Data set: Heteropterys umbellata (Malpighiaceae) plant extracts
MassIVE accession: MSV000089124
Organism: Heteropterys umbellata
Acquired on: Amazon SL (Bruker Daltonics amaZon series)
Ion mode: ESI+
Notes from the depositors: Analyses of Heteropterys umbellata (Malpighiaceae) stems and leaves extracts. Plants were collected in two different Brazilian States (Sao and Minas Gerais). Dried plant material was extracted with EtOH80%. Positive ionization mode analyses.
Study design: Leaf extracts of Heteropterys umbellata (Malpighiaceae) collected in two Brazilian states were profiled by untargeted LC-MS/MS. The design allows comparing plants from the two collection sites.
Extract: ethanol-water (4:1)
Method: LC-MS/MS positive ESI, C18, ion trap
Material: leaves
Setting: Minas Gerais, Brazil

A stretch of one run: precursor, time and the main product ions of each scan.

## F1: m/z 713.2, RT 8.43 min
strong (>30%): 359.1 538.1 539.2 666.1 667.2 694.2 695.2
medium (5-30%): 364.0 377.1 383.1 510.0 511.1 537.0 538.6 555.1 556.1 557.0 648.1 650.0 665.1 667.9 685.1 695.6
weak (<5%): 362.9 381.1 451.1 539.6 668.4 684.2 696.3

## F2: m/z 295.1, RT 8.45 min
strong (>30%): 249.0 267.0 277.1 285.1 295.0
medium (5-30%): 221.0 249.5
weak (<5%): 238.9 265.9 267.5 285.5

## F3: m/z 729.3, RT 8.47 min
strong (>30%): 683.2 711.2 712.1
medium (5-30%): 537.1 555.1 556.2 621.2 649.2 665.2 666.2 667.2 668.3 684.2 693.2 694.2 712.6
weak (<5%): 538.2

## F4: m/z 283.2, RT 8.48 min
strong (>30%): 89.6 133.2 177.1 283.2
medium (5-30%): 90.1 133.7 134.3 177.6 178.1 195.1 221.1 239.1 265.1 267.1
weak (<5%): 90.6

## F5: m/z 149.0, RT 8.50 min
strong (>30%): 149.1
weak (<5%): 130.2 131.1 146.8

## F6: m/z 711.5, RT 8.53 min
strong (>30%): 537.1 555.1 665.2 693.1
medium (5-30%): 296.1 337.1 338.1 363.1 509.1 537.6 538.1 556.2 649.1 666.1 693.6 694.1
weak (<5%): 381.1 518.1 692.2

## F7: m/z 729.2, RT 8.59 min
strong (>30%): 555.1 683.2 693.1 711.2 712.1
medium (5-30%): 337.2 339.1 447.1 448.2 449.1 509.0 518.2 537.2 556.1 649.1 665.1 667.2 684.2 694.1 710.4 711.6
weak (<5%): 362.8 501.2 555.5 562.5 622.3 650.1 691.3 691.9 694.6 712.6

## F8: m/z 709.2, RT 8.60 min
strong (>30%): 337.1 447.2
medium (5-30%): 295.1 296.1 337.6 355.1 447.6 499.2 516.1 517.1 691.1
weak (<5%): 470.1 689.8

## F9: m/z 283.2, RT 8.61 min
strong (>30%): 89.6 133.3 177.1 283.2
medium (5-30%): 133.8 134.3 177.6 178.2 195.2 221.1 239.2 265.2 267.0
weak (<5%): 90.0 132.0 135.3 151.1

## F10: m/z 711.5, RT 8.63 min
strong (>30%): 537.2 665.2 693.1
medium (5-30%): 337.2 338.1 363.0 447.1 448.1 449.1 499.2 500.1 501.1 509.2 518.1 519.1 537.7 538.2 555.1 649.1 665.6 666.3 683.2 692.1 693.6 694.1
weak (<5%): 339.2 493.1

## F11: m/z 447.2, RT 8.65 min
strong (>30%): 157.1 273.1 291.1 401.2 429.1
medium (5-30%): 129.2 139.1 174.9 209.1 217.1 227.0 237.1 245.1 264.2 271.1 272.3 273.6 383.1 401.7 419.1
weak (<5%): 291.6 364.4 373.2 411.2

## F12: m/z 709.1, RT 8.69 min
strong (>30%): 324.1 515.1 516.1
medium (5-30%): 203.1 295.1 296.1 299.0 300.1 323.1 325.0 341.1 342.1 447.1 470.1 475.1 499.1 516.6 517.1 690.1
weak (<5%): 204.2 249.2 255.0 314.2 337.2 378.1 471.2 488.1 691.3

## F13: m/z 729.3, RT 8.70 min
strong (>30%): 693.1 711.2 712.1
medium (5-30%): 537.2 538.0 555.1 556.1 665.1 683.2 694.1
weak (<5%): 519.2 684.1 712.5

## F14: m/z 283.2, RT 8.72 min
strong (>30%): 89.6 133.3 177.1 283.2
medium (5-30%): 90.1 133.8 177.6 178.1 195.2 221.1 239.2 265.1 267.0
weak (<5%): 88.9 134.3 151.2

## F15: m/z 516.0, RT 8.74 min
strong (>30%): 323.1 324.1 341.1 342.1
medium (5-30%): 203.0 204.0 295.1 296.1 324.5 378.1
weak (<5%): 278.0 299.1 314.1 497.2 498.2

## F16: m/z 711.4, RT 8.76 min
strong (>30%): 537.1 665.1 693.1
medium (5-30%): 447.1 448.1 509.1 519.1 537.6 538.1 555.1 649.2 666.2 683.2 692.2 693.6 694.1
weak (<5%): 325.0 381.1 449.2 491.1 517.2 518.1 665.6

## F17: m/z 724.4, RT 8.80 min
strong (>30%): 515.1 707.1
medium (5-30%): 295.1 323.1 341.1 469.1 515.6 689.2
weak (<5%): 203.0 487.1 707.6

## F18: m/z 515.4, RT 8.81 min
strong (>30%): 203.1 295.0 323.1 341.0
medium (5-30%): 313.1 323.6 324.1 342.0 377.1 487.1 497.1
weak (<5%): 378.1

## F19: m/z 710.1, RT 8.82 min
strong (>30%): 447.1 691.1
medium (5-30%): 323.1 325.1 337.1 343.1 355.1 447.6 448.1 471.1 483.1 499.2 516.1 517.1 691.6 692.2 693.1
weak (<5%): 273.0 296.0 324.1 326.1 339.1 344.1 429.3 465.1 501.2 518.0 675.0 689.7

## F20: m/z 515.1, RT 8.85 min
strong (>30%): 295.1 323.0 341.0
medium (5-30%): 203.0 295.6 299.1 313.1 323.5 377.1 469.1 487.1 497.1
weak (<5%): 269.2 305.0 341.5 473.1

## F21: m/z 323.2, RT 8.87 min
strong (>30%): 277.0 295.0
medium (5-30%): 189.7 248.9 253.2 261.1 266.9 295.5 296.1 305.1 323.1
weak (<5%): 277.5 323.6

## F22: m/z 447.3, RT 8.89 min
strong (>30%): 157.0 227.1 273.1 291.0 401.1 429.0
medium (5-30%): 129.3 139.4 175.1 208.9 245.1 254.9 272.5 273.5 365.2 383.2 401.5 411.0 429.5
weak (<5%): 157.4

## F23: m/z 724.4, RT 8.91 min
strong (>30%): 295.1 515.1 707.1
medium (5-30%): 323.1 341.1 469.0 487.1 515.6 689.2 706.2 707.5
weak (<5%): 295.5 313.1 359.0 497.1

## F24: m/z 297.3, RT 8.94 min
strong (>30%): 103.4 191.1 251.1 279.2
medium (5-30%): 133.3 147.2 163.1 175.1 177.0 207.1 235.1 239.1 252.1 261.2 279.7 280.2 297.3
weak (<5%): 89.6 103.8 121.4 131.2 176.1 177.5 195.2 209.3 250.1

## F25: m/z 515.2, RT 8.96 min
strong (>30%): 295.1 323.1 341.0
medium (5-30%): 203.0 295.6 313.1 497.1
weak (<5%): 269.1 323.6 377.0 487.1

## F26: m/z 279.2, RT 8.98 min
strong (>30%): 103.4 131.3 147.1 162.4 191.1 251.2
medium (5-30%): 89.6 163.3 175.2 177.2 190.4 192.1 195.1 218.1 221.3 234.9 252.0 261.8 278.9
weak (<5%): 103.9 112.4 147.6 189.8 249.8

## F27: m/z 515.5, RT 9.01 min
strong (>30%): 498.2 499.1
medium (5-30%): 295.1 313.1 323.1
weak (<5%): 203.0 324.0 341.1 487.1 499.5

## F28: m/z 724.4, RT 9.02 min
strong (>30%): 295.1 515.1 707.1
medium (5-30%): 313.1 323.0 341.1 469.1 487.1 515.5 689.1 707.4
weak (<5%): 295.6 296.0 484.8 513.2 531.1 704.9 706.0

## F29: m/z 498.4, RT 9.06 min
strong (>30%): 264.1 306.1 452.2 453.2
medium (5-30%): 144.1 185.1 196.1 218.1 264.6 265.1 266.2 295.1 306.6 307.1 323.0 324.1 325.2 341.1 455.1 480.2
weak (<5%): 162.9 184.1 189.1 192.9 249.0 260.9 451.2 456.3 481.1

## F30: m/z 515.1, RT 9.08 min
strong (>30%): 295.0 323.1 341.1
medium (5-30%): 203.0 269.0 295.5 313.1 469.0 497.1
weak (<5%): 251.1 323.5 377.0 487.0

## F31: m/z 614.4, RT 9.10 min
strong (>30%): 231.0 405.1
medium (5-30%): 405.6 406.1 579.1 597.1

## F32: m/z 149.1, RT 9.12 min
strong (>30%): 149.1
medium (5-30%): 130.2 131.2
weak (<5%): 131.6

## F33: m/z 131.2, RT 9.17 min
strong (>30%): 129.9

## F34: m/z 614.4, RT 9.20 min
strong (>30%): 405.1
medium (5-30%): 231.0 405.6 406.1 529.2 579.1 595.2 597.1
weak (<5%): 232.0 475.1 596.2

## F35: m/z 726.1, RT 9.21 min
strong (>30%): 295.1 515.1 516.1 708.0
medium (5-30%): 296.1 297.1 323.0 324.1 342.1 406.1 447.1 487.2 488.1 497.1 498.1 516.6 517.1 690.2 691.2 708.5 709.1
weak (<5%): 204.1 295.6 296.6 337.1 341.2 355.0 405.0 469.2 488.5 514.0

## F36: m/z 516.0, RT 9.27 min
strong (>30%): 295.1 296.1 323.1 324.1 341.1 342.0 498.1
medium (5-30%): 270.0 296.6 313.1 314.0 487.0 497.1 498.6
weak (<5%): 268.0 269.1 323.5 324.5 325.2 470.1 488.1

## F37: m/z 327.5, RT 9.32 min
strong (>30%): 133.2 177.1 221.1 265.1 311.1 327.2
medium (5-30%): 133.7 175.0 178.1 222.0 239.1 240.2 251.0 283.2 309.2 311.6
weak (<5%): 134.2 177.6 251.8 284.1 327.6

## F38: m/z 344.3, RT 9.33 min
strong (>30%): 327.2
medium (5-30%): 327.7 328.2

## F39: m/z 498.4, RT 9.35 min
strong (>30%): 264.1 306.1 324.2
medium (5-30%): 144.2 156.1 163.1 184.1 196.1 246.1 249.0 264.6 265.1 307.1 323.0 325.1 388.2 452.2 453.2 480.1
weak (<5%): 145.2 165.2 481.2

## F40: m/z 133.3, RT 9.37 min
strong (>30%): 89.6
medium (5-30%): 88.8 90.0 90.5
